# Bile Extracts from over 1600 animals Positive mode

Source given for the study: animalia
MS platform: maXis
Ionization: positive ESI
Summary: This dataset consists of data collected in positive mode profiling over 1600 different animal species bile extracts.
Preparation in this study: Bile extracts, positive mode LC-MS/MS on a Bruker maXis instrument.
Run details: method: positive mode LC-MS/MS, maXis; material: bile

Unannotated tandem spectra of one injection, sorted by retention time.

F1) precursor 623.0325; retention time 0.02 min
(540.0068,100.0); (623.0330,99.2); (477.9883,39.7); (558.0165,33.8); (393.9689,23.2); (475.9945,21.8); (455.9853,21.2); (413.9753,18.2)
(415.9718,12.5); (331.9528,12.5); (541.0094,12.4); (351.9607,8.0); (457.9780,7.3); (289.9417,6.8)

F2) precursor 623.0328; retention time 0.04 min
(540.0065,100.0); (623.0319,94.7); (477.9897,41.3); (558.0181,30.2); (455.9872,24.5); (475.9943,23.6); (393.9712,22.8); (415.9711,15.0)
(331.9552,13.6); (413.9768,12.9); (541.0032,10.7); (351.9570,9.2); (289.9431,8.1); (457.9846,6.5)

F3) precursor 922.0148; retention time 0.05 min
(922.0126,100.0); (301.1415,10.8); (602.0253,5.1)

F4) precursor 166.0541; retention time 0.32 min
(120.0805,100.0); (103.0557,87.7); (95.0603,33.6); (104.0591,14.2); (149.0514,13.9); (123.0386,12.5); (124.0532,9.4); (119.0499,8.1)
(120.0480,7.9); (126.0313,6.9); (108.0151,5.9); (124.0298,5.4); (138.0496,5.3)

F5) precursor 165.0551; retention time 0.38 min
(120.0813,100.0); (103.0548,57.3); (119.0503,9.6); (121.0871,9.2); (95.0489,7.9); (123.0427,6.6); (149.0467,5.6); (124.0501,5.4)
(103.0291,5.0); (104.0622,4.0); (107.0499,3.3); (119.0713,3.2)

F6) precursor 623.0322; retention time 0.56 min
(540.0074,100.0); (623.0322,97.0); (477.9901,40.2); (558.0171,34.5); (393.9674,25.6); (475.9926,23.7); (455.9877,23.1); (415.9706,16.1)
(413.9766,15.3); (541.0076,15.1); (331.9520,15.1); (289.9428,9.7); (351.9590,8.7); (457.9859,7.8)

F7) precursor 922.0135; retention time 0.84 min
(922.0223,100.0); (297.1361,16.2); (298.1432,9.3); (606.9993,6.3); (457.4300,5.8); (583.0636,5.7); (482.2407,5.1); (677.9822,5.1)

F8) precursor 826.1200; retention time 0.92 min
(622.0274,100.0); (188.0710,54.2); (205.0950,14.0); (623.0296,13.8); (189.0744,5.2); (146.0629,5.1); (206.1025,4.2); (159.0945,3.7)
(621.8994,3.2)

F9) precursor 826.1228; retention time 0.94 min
(622.0309,100.0); (188.0709,61.5); (623.0345,14.5); (205.0984,11.7); (621.8807,7.9); (189.0736,7.7); (146.0626,4.1); (621.8384,3.9)
(624.0284,3.7)

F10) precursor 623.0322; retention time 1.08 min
(540.0057,100.0); (623.0314,95.3); (477.9889,37.5); (558.0181,35.7); (393.9721,27.3); (475.9922,24.9); (455.9862,20.0); (415.9722,15.7)
(541.0081,14.2); (413.9797,13.8); (331.9553,11.4); (351.9569,8.5); (289.9441,7.6); (457.9840,6.5)

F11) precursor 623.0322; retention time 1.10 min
(540.0057,100.0); (623.0331,92.8); (477.9893,40.7); (558.0179,36.9); (393.9675,25.8); (475.9923,25.1); (455.9858,23.0); (413.9765,16.9)
(331.9519,13.9); (415.9728,13.3); (541.0087,13.0); (351.9574,9.6); (457.9861,7.7); (289.9427,6.9)

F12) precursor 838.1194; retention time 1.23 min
(622.0300,100.0); (217.0961,31.0); (144.0809,22.7); (621.8962,8.4); (623.0312,7.9); (218.0965,3.9); (217.0412,3.2); (145.0725,3.1)
(540.0085,3.1)

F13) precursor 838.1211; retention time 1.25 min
(622.0302,100.0); (217.0973,37.6); (144.0815,31.3); (623.0261,21.1); (540.0103,6.9); (217.0506,6.8); (144.0622,6.3); (145.0808,5.9)
(218.0992,4.2); (624.0281,3.2)

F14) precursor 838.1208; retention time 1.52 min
(622.0297,100.0); (217.0975,36.3); (144.0803,24.0); (623.0294,15.9); (218.1029,8.0); (624.0275,3.1)

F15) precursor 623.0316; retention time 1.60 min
(540.0059,100.0); (623.0298,99.5); (477.9898,40.9); (558.0140,35.7); (393.9688,24.8); (455.9870,23.9); (475.9923,21.9); (413.9750,19.3)
(415.9729,16.5); (331.9531,14.1); (541.0085,10.8); (351.9564,10.6); (289.9409,9.2); (457.9865,6.9)

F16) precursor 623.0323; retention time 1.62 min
(540.0056,100.0); (623.0330,96.6); (477.9872,41.0); (558.0146,35.2); (393.9697,28.8); (475.9946,25.4); (455.9861,20.4); (413.9760,18.9)
(415.9718,17.2); (331.9552,15.0); (541.0095,11.8); (351.9587,11.5); (457.9856,8.2); (289.9434,6.8)

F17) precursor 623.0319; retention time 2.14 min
(540.0060,100.0); (623.0326,86.2); (477.9883,43.7); (558.0169,36.6); (393.9691,24.1); (475.9878,21.9); (455.9876,19.5); (331.9531,15.2)
(413.9770,15.2); (415.9709,15.1); (541.0089,12.5); (351.9573,10.6); (289.9413,7.1); (457.9856,6.3)

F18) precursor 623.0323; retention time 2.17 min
(540.0047,100.0); (623.0303,92.6); (477.9891,46.4); (558.0175,36.8); (393.9683,28.2); (475.9974,23.7); (455.9872,23.1); (413.9783,16.9)
(541.0089,14.4); (415.9673,14.1); (331.9544,13.8); (351.9604,10.9); (289.9398,8.1); (457.9809,6.7)

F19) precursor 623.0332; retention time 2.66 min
(540.0050,100.0); (623.0301,89.4); (477.9877,46.2); (558.0151,39.2); (475.9954,25.0); (393.9684,22.0); (413.9799,17.8); (455.9844,17.6)
(415.9712,16.5); (331.9510,13.4); (541.0082,12.2); (351.9639,10.5); (289.9409,8.3); (125.9937,6.2)

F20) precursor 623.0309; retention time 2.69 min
(540.0051,100.0); (623.0322,94.2); (477.9908,38.9); (558.0192,31.6); (475.9891,26.3); (393.9673,22.4); (455.9872,21.6); (413.9776,16.8)
(415.9682,14.6); (331.9531,12.7); (541.0069,11.5); (351.9601,10.1); (289.9412,8.6); (457.9784,6.7)

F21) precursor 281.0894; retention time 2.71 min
(204.0434,100.0); (124.0874,96.4); (108.0456,77.8); (156.0093,40.6); (213.1156,33.6); (120.0822,16.3); (279.0905,15.0); (109.0513,11.6)
(149.0212,11.4); (205.0507,11.4); (125.0909,11.0); (125.0724,10.0); (95.0605,9.3); (213.0834,9.0)

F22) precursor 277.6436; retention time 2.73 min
(204.0401,100.0); (124.0859,31.1); (156.0114,29.1); (108.0418,20.4); (130.0639,14.8); (213.1170,14.3); (120.0808,14.1); (221.1352,9.5)
(186.0360,9.2); (205.0503,7.9); (149.0248,6.2); (122.0743,5.8); (110.0691,5.0); (109.0492,4.9)

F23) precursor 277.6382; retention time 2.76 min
(204.0446,100.0); (124.0869,40.3); (221.1375,32.7); (156.0115,32.3); (130.0640,30.0); (122.0737,17.8); (213.1109,12.9); (108.0458,12.2)
(220.1045,11.7); (159.0926,11.3); (120.0811,10.4); (205.0546,9.1); (186.0328,8.5); (155.9840,8.2)

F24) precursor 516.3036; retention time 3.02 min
(199.1810,100.0); (233.1138,41.9); (187.1117,25.5); (227.1725,22.6); (286.1400,21.8); (118.0876,21.2); (173.0563,18.9); (290.1382,18.8)
(244.1281,15.0); (200.1822,13.4); (199.0787,11.6); (226.1212,11.5); (403.2053,9.5); (120.0844,8.9)

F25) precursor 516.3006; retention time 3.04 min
(199.1801,100.0); (233.1137,38.3); (227.1769,27.4); (286.1342,21.4); (290.1370,18.2); (173.0580,16.9); (187.1075,12.9); (171.1140,9.7)
(300.1190,8.7); (127.0533,7.7); (118.0820,7.3); (200.1827,7.3); (145.0612,6.7); (284.1881,6.6)

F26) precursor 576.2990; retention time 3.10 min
(217.1192,100.0); (195.1136,55.9); (120.0784,18.8); (213.1223,13.2); (185.1290,12.2); (199.1032,7.2); (218.1204,7.2); (157.1381,6.9)
(201.1229,6.0); (343.1945,6.0); (132.0809,5.7); (185.1040,5.5); (159.0776,5.4); (129.1021,5.2)

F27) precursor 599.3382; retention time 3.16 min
(245.1116,100.0); (242.1492,40.4); (185.1341,24.6); (246.1189,17.3); (185.1101,13.4); (144.1026,9.0); (215.1349,8.2); (597.2631,8.2)
(157.1331,7.5); (141.0650,6.9); (236.0690,6.9); (143.1183,6.7); (327.2310,6.6); (244.1572,6.5)

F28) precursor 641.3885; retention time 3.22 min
(217.1193,100.0); (183.1485,43.5); (215.1390,21.8); (187.1443,20.2); (312.1964,16.6); (427.2492,15.8); (228.1304,13.4); (602.0264,12.1)
(211.1429,11.9); (328.1573,9.3); (129.0981,9.0); (200.1386,9.0); (203.1049,8.2); (327.2007,8.1)

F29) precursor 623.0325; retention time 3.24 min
(540.0066,100.0); (623.0322,88.4); (477.9880,40.0); (558.0142,31.1); (393.9690,28.9); (475.9948,26.2); (455.9880,21.5); (413.9717,18.0)
(415.9702,15.4); (331.9540,14.7); (541.0093,14.1); (351.9610,10.1); (457.9878,9.3); (290.9294,7.3)

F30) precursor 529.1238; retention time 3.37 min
(353.0903,100.0); (198.0210,22.7); (156.0772,22.0); (354.0958,15.1); (287.1093,13.9); (155.0686,13.3); (134.0588,7.4); (355.0879,7.1)
(218.0234,5.9); (154.0613,4.7); (108.0491,3.9); (150.0512,3.8); (199.0278,3.6)

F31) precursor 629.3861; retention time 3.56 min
(199.1805,100.0); (227.1752,77.3); (286.1412,55.0); (399.2221,44.3); (272.1245,42.7); (187.1036,24.5); (200.1852,24.3); (385.2039,23.4)
(231.1673,22.7); (470.2933,18.9); (284.1930,16.8); (244.1264,16.6); (498.2871,14.3); (400.2192,13.1)

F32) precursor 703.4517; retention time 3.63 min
(227.1753,100.0); (326.2400,48.5); (136.0727,18.0); (327.2433,17.9); (199.1750,16.4); (644.0013,14.7); (425.2852,13.1); (263.1371,12.4)
(279.1287,11.0); (425.3115,10.0); (362.2041,9.4); (228.1004,8.9); (171.1508,8.3); (228.1729,7.6)

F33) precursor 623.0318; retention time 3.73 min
(540.0056,100.0); (623.0315,97.3); (477.9868,42.0); (558.0176,33.1); (393.9680,26.3); (475.9935,24.8); (455.9877,22.3); (413.9760,14.9)
(415.9695,14.0); (331.9514,12.2); (541.0052,12.1); (351.9568,8.8); (457.9801,7.8); (289.9417,6.7)

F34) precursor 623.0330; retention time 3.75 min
(540.0070,100.0); (623.0326,90.5); (477.9886,45.6); (558.0174,40.6); (393.9715,26.9); (475.9940,24.2); (455.9864,23.8); (413.9759,18.3)
(415.9715,15.6); (331.9520,13.1); (541.0125,11.4); (351.9609,10.6); (289.9436,9.4); (329.9577,6.8)

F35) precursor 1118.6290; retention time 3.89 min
(531.2572,100.0); (532.2588,31.6); (694.3174,23.2); (1118.6362,19.5); (385.1793,14.8); (248.1234,11.9); (425.3054,11.8); (326.2469,11.8)
(588.3745,11.6); (695.3184,10.5); (560.3823,10.0); (533.2490,7.4); (513.2512,6.0); (489.3094,5.5)

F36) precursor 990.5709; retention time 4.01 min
(403.2000,100.0); (284.1373,42.4); (227.1776,39.1); (326.2392,38.9); (475.2952,26.0); (425.2832,25.9); (566.2632,25.5); (588.3909,18.4)
(588.3575,18.3); (306.1396,17.3); (489.2989,16.2); (425.3135,15.8); (385.1862,15.2); (263.1425,12.9)

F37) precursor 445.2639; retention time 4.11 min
(302.1503,100.0); (227.1721,70.9); (188.0709,52.6); (199.1815,49.3); (205.0957,31.9); (326.2376,31.5); (213.1555,21.8); (136.0763,20.9)
(171.1500,17.4); (159.0967,16.5); (185.1685,15.2); (263.1381,15.2); (228.1844,13.6); (228.1656,12.9)

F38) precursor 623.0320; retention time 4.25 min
(540.0037,100.0); (623.0315,98.9); (477.9904,43.8); (558.0170,37.1); (393.9681,26.3); (475.9922,23.6); (455.9851,20.6); (415.9690,16.3)
(331.9521,14.6); (413.9738,13.9); (541.0079,12.9); (351.9618,10.4); (289.9412,7.9); (291.9397,5.7)

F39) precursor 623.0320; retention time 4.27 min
(540.0072,100.0); (623.0302,90.6); (477.9876,36.0); (558.0175,34.0); (475.9938,25.9); (455.9879,22.2); (393.9671,21.0); (415.9724,20.3)
(413.9780,15.3); (331.9496,15.2); (541.0078,12.0); (351.9541,11.2); (457.9826,6.7); (125.9946,6.4)

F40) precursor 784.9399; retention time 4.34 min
(538.2833,100.0); (462.2639,88.5); (539.2852,34.2); (208.0666,27.1); (337.2545,26.5); (463.2683,26.0); (516.3003,25.7); (498.2880,23.2)
(480.2728,19.8); (520.2650,17.2); (413.2641,16.2); (517.3066,13.0); (502.2586,12.4); (431.2720,9.2)

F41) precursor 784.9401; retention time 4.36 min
(538.2820,100.0); (462.2679,88.4); (463.2681,33.6); (539.2864,32.7); (337.2534,30.9); (498.2979,30.4); (520.2686,27.8); (516.2948,27.7)
(208.0647,26.0); (480.2776,24.7); (517.3008,20.4); (540.2910,13.4); (413.2717,12.6); (502.2534,12.1)

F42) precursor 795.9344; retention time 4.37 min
(538.2848,100.0); (462.2656,78.8); (560.2641,57.2); (463.2674,29.3); (520.2703,20.1); (561.2626,17.4); (208.0702,16.5); (516.3057,16.0)
(539.2868,15.3); (540.2707,14.3); (337.2467,13.3); (498.2643,12.6); (480.2825,11.8); (464.2436,10.2)

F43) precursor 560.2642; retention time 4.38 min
(560.2621,100.0); (524.2480,3.1); (518.2250,2.8); (521.2260,2.5); (337.2251,2.4); (524.2140,2.4); (554.2574,2.4); (201.1673,2.3)
(235.1108,2.0); (256.1241,1.9); (506.2561,1.8); (366.1361,1.7); (182.0250,1.6); (241.9899,1.5)

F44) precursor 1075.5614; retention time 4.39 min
(560.2631,100.0); (561.2695,27.5); (538.2950,15.6); (539.2868,11.0); (498.2888,10.0); (538.2452,8.5); (560.1423,7.2); (561.1529,6.9)
(1025.7075,6.3); (500.2191,5.8); (562.2952,5.8); (622.0342,5.7); (1071.4686,5.5); (562.2512,5.4)

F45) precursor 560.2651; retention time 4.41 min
(560.2649,100.0); (506.2182,4.4); (140.0743,3.9); (524.2338,3.7); (427.2102,3.5); (305.7831,3.0); (465.2908,3.0); (141.0618,2.8)
(133.1092,2.5); (105.0681,2.5); (219.1525,2.5)

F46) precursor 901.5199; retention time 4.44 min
(302.1462,100.0); (338.2411,75.9); (437.3080,51.7); (239.1740,41.9); (465.2162,29.3); (339.2496,16.0); (409.3104,13.0); (211.1821,12.9)
(240.1758,12.7); (303.1477,12.6); (438.2961,12.5); (261.1171,8.7); (600.3730,8.3); (310.2512,8.1)

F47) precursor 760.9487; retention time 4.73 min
(464.2816,100.0); (522.2850,57.6); (465.2893,39.7); (504.2708,26.4); (486.2642,22.2); (486.2425,17.7); (483.2867,17.6); (482.2811,17.4)
(523.2844,16.9); (487.2778,9.0); (466.2744,8.1); (382.2155,7.8); (505.2904,7.4); (465.2251,7.3)

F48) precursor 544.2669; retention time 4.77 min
(544.2683,100.0); (170.0452,4.3); (526.2478,2.6); (542.2603,2.1); (224.0498,1.9); (138.0203,1.9); (242.0029,1.9); (142.0770,1.8)
(339.2475,1.7); (523.2342,1.6); (139.0763,1.5); (164.0757,1.5)

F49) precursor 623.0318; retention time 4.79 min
(540.0076,100.0); (623.0335,93.5); (477.9877,42.3); (558.0192,36.9); (393.9703,27.4); (475.9904,25.6); (455.9868,24.6); (331.9521,16.4)
(415.9731,15.3); (413.9727,13.7); (541.0105,12.3); (289.9400,9.1); (351.9579,8.2); (457.9876,8.2)

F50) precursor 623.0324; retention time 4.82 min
(540.0059,100.0); (623.0312,91.8); (477.9899,39.2); (558.0168,32.8); (475.9908,25.9); (393.9698,23.1); (455.9860,17.5); (415.9726,16.2)
(413.9802,12.5); (331.9524,11.0); (541.0112,10.7); (351.9635,10.4); (289.9449,8.4); (457.9861,7.0)

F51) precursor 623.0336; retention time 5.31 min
(540.0057,100.0); (623.0327,89.6); (477.9886,43.2); (558.0170,33.9); (475.9919,26.0); (393.9698,23.5); (455.9864,23.4); (331.9537,15.1)
(413.9746,14.8); (415.9731,12.7); (541.0058,10.2); (351.9584,9.2); (289.9438,8.9); (329.9565,7.1)

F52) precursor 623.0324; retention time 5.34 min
(540.0046,100.0); (623.0298,95.8); (477.9881,43.5); (558.0178,43.4); (475.9924,29.5); (393.9698,25.6); (455.9858,23.8); (415.9719,16.6)
(413.9749,15.8); (331.9545,14.3); (541.0130,11.9); (351.9565,9.7); (289.9409,8.9); (457.9821,8.6)

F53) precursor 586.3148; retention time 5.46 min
(586.3130,100.0); (584.3106,14.5); (176.1228,4.8); (198.1505,4.5); (584.2443,4.3); (238.1259,4.2)

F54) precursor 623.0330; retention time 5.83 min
(540.0054,100.0); (623.0294,98.9); (477.9877,45.0); (558.0203,36.0); (393.9698,25.1); (475.9941,24.8); (455.9846,22.6); (541.0120,14.7)
(331.9514,14.5); (413.9730,14.1); (415.9713,11.4); (351.9578,10.0); (457.9820,7.8); (289.9393,7.6)

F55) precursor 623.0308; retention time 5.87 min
(540.0070,100.0); (623.0344,90.4); (558.0185,37.5); (477.9867,36.9); (475.9856,27.6); (393.9685,21.9); (455.9830,18.0); (413.9781,16.8)
(331.9513,12.7); (351.9540,10.7); (415.9652,9.6); (541.0178,8.6); (353.9558,5.6); (478.9930,5.6)

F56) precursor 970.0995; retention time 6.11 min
(349.0561,100.0); (644.0248,23.0); (350.0573,11.6); (544.3375,11.0); (643.9461,10.3); (104.1093,7.9); (518.3242,6.5); (617.2682,6.4)
(673.2371,6.0); (446.2492,5.6); (105.1084,5.6); (485.2595,5.5); (401.2503,5.3)

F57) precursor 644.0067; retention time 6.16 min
(341.3023,100.0); (188.0918,46.0); (560.3337,20.8); (152.0715,20.1); (342.3038,15.1); (220.0317,14.9); (542.3232,11.8); (206.0974,11.7)
(140.0728,6.9); (294.0739,6.8); (134.0631,5.4); (343.3003,4.5); (122.0616,4.3); (542.2766,4.1)

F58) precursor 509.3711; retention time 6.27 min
(184.0731,100.0); (104.1082,54.6); (125.0015,23.0); (337.2694,13.1); (335.1234,7.3); (185.0769,7.0); (337.2061,6.8); (175.0696,5.6)
(327.2566,5.6); (391.1684,5.4); (296.2714,4.9); (343.2977,4.6)

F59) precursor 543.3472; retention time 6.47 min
(487.2774,100.0); (104.1092,32.2); (488.2841,15.6); (341.3011,14.4); (146.9830,9.6); (477.2028,3.1)

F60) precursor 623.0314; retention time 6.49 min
(540.0075,100.0); (623.0310,86.7); (477.9856,47.9); (393.9708,30.9); (558.0175,30.7); (455.9912,20.9); (413.9739,19.5); (475.9895,18.7)
(415.9762,17.7); (331.9518,12.8); (325.2318,12.6); (351.9597,10.9); (541.0054,9.7); (457.9883,7.5)
